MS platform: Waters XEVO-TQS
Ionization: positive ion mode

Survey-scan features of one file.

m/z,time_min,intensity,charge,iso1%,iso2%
126.230,6.81,1.3e8,-,-,-
344.488,6.81,9.5e7,-,-,-
255.264,6.81,8.3e7,-,-,-
125.334,6.81,7.7e7,-,-,-
344.232,6.81,7.3e7,-,-,-
97.556,6.81,5.1e7,-,-,-
214.621,6.83,1.3e8,-,-,-
214.557,6.83,1.3e8,-,-,-
214.493,6.83,1.3e8,-,-,-
214.813,6.83,1.3e8,-,-,-
255.520,6.83,1.3e8,-,-,-
255.392,6.83,1.3e8,-,-,-
214.365,6.83,1.2e8,-,-,-
214.301,6.83,1.1e8,-,-,-
255.328,6.83,1.1e8,-,-,-
215.133,6.83,9.9e7,-,-,-
344.616,6.83,9.8e7,-,-,-
344.552,6.83,9.8e7,-,-,-
344.680,6.83,9.4e7,-,-,-
344.872,6.83,9.0e7,-,-,-
344.360,6.83,8.7e7,-,-,-
344.296,6.83,7.8e7,-,-,-
214.237,6.83,7.6e7,-,-,-
98.068,6.83,6.8e7,-,-,-
166.873,6.83,6.7e7,-,-,-
166.809,6.83,6.3e7,-,-,-
97.876,6.83,6.2e7,-,-,-
97.748,6.83,6.2e7,-,-,-
166.937,6.83,6.1e7,-,-,-
167.001,6.83,6.1e7,-,-,-
166.681,6.83,6.0e7,-,-,-
98.132,6.83,5.8e7,-,-,-
167.065,6.83,5.8e7,-,-,-
166.745,6.83,5.6e7,-,-,-
97.684,6.83,5.5e7,-,-,-
345.064,6.83,5.1e7,-,-,-
166.553,6.83,4.9e7,-,-,-
255.648,6.85,1.3e8,-,-,-
255.840,6.85,1.3e8,-,-,-
255.904,6.85,1.3e8,-,-,-
255.968,6.85,1.3e8,-,-,-
255.584,6.85,1.3e8,-,-,-
215.005,6.85,1.3e8,-,-,-
214.429,6.85,1.3e8,-,-,-
215.069,6.85,1.3e8,-,-,-
255.456,6.85,1.3e8,-,-,-
344.744,6.85,1.0e8,-,-,-
344.808,6.85,9.2e7,-,-,-
344.936,6.85,8.9e7,-,-,-
344.424,6.85,8.8e7,-,-,-
256.161,6.85,8.3e7,-,-,-
345.000,6.85,6.8e7,-,-,-
97.940,6.85,6.4e7,-,-,-
344.168,6.85,6.4e7,-,-,-
97.812,6.85,6.0e7,-,-,-
256.224,6.85,4.4e7,-,-,-
167.193,6.85,4.4e7,-,-,-
81.234,6.85,3.9e7,-,-,-
255.712,6.87,1.3e8,-,-,-
255.776,6.87,1.3e8,-,-,-
256.032,6.87,1.3e8,-,-,-
256.096,6.87,1.2e8,-,-,-
98.004,6.87,6.1e7,-,-,-
81.427,6.89,4.1e7,-,-,-
214.813,6.91,1.3e8,-,-,-
97.620,6.91,5.2e7,-,-,-
215.197,6.91,5.0e7,-,-,-
334.631,6.93,4.5e7,-,-,-
167.129,6.95,5.5e7,-,-,-
166.617,6.97,5.5e7,-,-,-
326.566,7.21,4.0e7,-,-,-
757.193,7.39,3.2e7,-,-,-
686.339,7.40,3.8e7,-,-,-
609.213,7.40,3.4e7,-,-,-
612.221,7.40,3.1e7,-,-,-
326.310,7.42,3.3e7,-,-,-
487.539,7.42,3.2e7,-,-,-
239.839,7.42,3.1e7,-,-,-
760.265,7.44,3.3e7,-,-,-
686.531,7.58,3.0e7,-,-,-
240.223,7.59,3.2e7,-,-,-
535.799,7.61,2.8e7,-,-,-
686.467,7.61,2.8e7,-,-,-
239.967,7.65,3.3e7,-,-,-
729.990,7.67,3.9e7,-,-,-
326.886,7.71,3.9e7,-,-,-
240.287,7.71,3.1e7,-,-,-
327.142,7.73,3.5e7,-,-,-
535.927,7.75,2.8e7,-,-,-
834.063,7.77,2.9e7,-,-,-
362.537,7.79,3.6e7,-,-,-
733.511,7.80,3.7e7,-,-,-
733.639,7.80,3.5e7,-,-,-
240.159,7.80,3.5e7,-,-,-
712.261,7.82,3.0e7,-,-,-
757.193,7.88,3.1e7,-,-,-
432.687,7.94,4.3e7,-,-,-
240.031,7.98,3.3e7,-,-,-
113.877,7.99,4.1e7,-,-,-
113.941,7.99,3.7e7,-,-,-
173.146,8.01,1.3e8,-,-,-
173.082,8.01,1.3e8,-,-,-
172.954,8.01,1.3e8,-,-,-
173.018,8.01,1.3e8,-,-,-
172.890,8.01,1.3e8,-,-,-
173.210,8.01,1.3e8,-,-,-
172.762,8.01,1.2e8,-,-,-
172.634,8.01,9.9e7,-,-,-
114.005,8.01,3.9e7,-,-,-
432.495,8.01,3.7e7,-,-,-
114.261,8.01,3.6e7,-,-,-
172.826,8.03,1.3e8,-,-,-
173.274,8.03,1.2e8,-,-,-
172.698,8.03,1.1e8,-,-,-
173.402,8.03,5.5e7,-,-,-
433.135,8.03,5.5e7,-,-,-
433.199,8.03,5.2e7,-,-,-
432.751,8.03,4.4e7,-,-,-
432.559,8.03,3.6e7,-,-,-
172.570,8.05,8.5e7,-,-,-
173.338,8.07,9.1e7,-,-,-
172.506,8.07,6.8e7,-,-,-
432.815,8.07,5.0e7,-,-,-
432.879,8.09,5.5e7,-,-,-
433.263,8.09,5.0e7,-,-,-
433.327,8.09,4.3e7,-,-,-
114.133,8.09,4.0e7,-,-,-
114.069,8.09,3.8e7,-,-,-
113.813,8.09,3.7e7,-,-,-
432.943,8.11,6.1e7,-,-,-
433.007,8.11,5.8e7,-,-,-
433.071,8.11,5.8e7,-,-,-
432.623,8.13,4.0e7,-,-,-
612.221,8.22,3.4e7,-,-,-
686.403,8.38,3.3e7,-,-,-
326.310,8.39,3.1e7,-,-,-
709.061,8.41,3.0e7,-,-,-
515.701,8.51,3.1e7,-,-,-
535.735,8.59,3.0e7,-,-,-
733.959,8.62,3.3e7,-,-,-
734.023,8.62,2.8e7,-,-,-
714.757,8.64,2.9e7,-,-,-
609.213,8.72,3.5e7,-,-,-
834.127,8.74,3.2e7,-,-,-
714.693,8.74,3.1e7,-,-,-
686.403,8.74,3.0e7,-,-,-
535.863,8.79,2.9e7,-,-,-
694.340,8.81,2.9e7,-,-,-
757.193,8.85,3.2e7,-,-,-
535.927,8.87,2.9e7,-,-,-
686.531,8.87,2.8e7,-,-,-
714.565,8.87,2.7e7,-,-,-
760.329,8.91,3.0e7,-,-,-
326.310,8.91,3.0e7,-,-,-
535.735,8.93,2.9e7,-,-,-
535.671,8.93,2.7e7,-,-,-
686.595,8.95,3.1e7,-,-,-
709.061,8.97,3.0e7,-,-,-
686.659,8.98,2.7e7,-,-,-
535.991,8.98,2.7e7,-,-,-
714.757,9.00,3.2e7,-,-,-
760.585,9.02,2.7e7,-,-,-
694.340,9.04,3.2e7,-,-,-
535.671,9.14,3.0e7,-,-,-
834.127,9.14,2.9e7,-,-,-
612.285,9.14,2.7e7,-,-,-
535.991,9.18,2.8e7,-,-,-
459.633,9.25,3.1e7,-,-,-
709.061,9.25,2.9e7,-,-,-
734.023,9.27,3.2e7,-,-,-
240.351,9.29,2.9e7,-,-,-
535.607,9.29,2.8e7,-,-,-
239.839,9.38,3.0e7,-,-,-
714.629,9.38,2.9e7,-,-,-
714.821,9.38,2.8e7,-,-,-
834.127,9.42,3.0e7,-,-,-
331.431,9.44,3.0e7,-,-,-
686.595,9.46,3.0e7,-,-,-
760.393,9.48,3.1e7,-,-,-
686.467,9.52,3.0e7,-,-,-
694.340,9.52,2.9e7,-,-,-
686.659,9.54,3.0e7,-,-,-
686.787,9.54,2.7e7,-,-,-
459.633,9.58,3.0e7,-,-,-
326.310,9.58,2.7e7,-,-,-
327.206,9.61,2.7e7,-,-,-
714.821,9.63,2.8e7,-,-,-
714.693,9.65,2.9e7,-,-,-
535.671,9.71,2.7e7,-,-,-
686.531,9.73,2.7e7,-,-,-
760.393,9.77,2.9e7,-,-,-
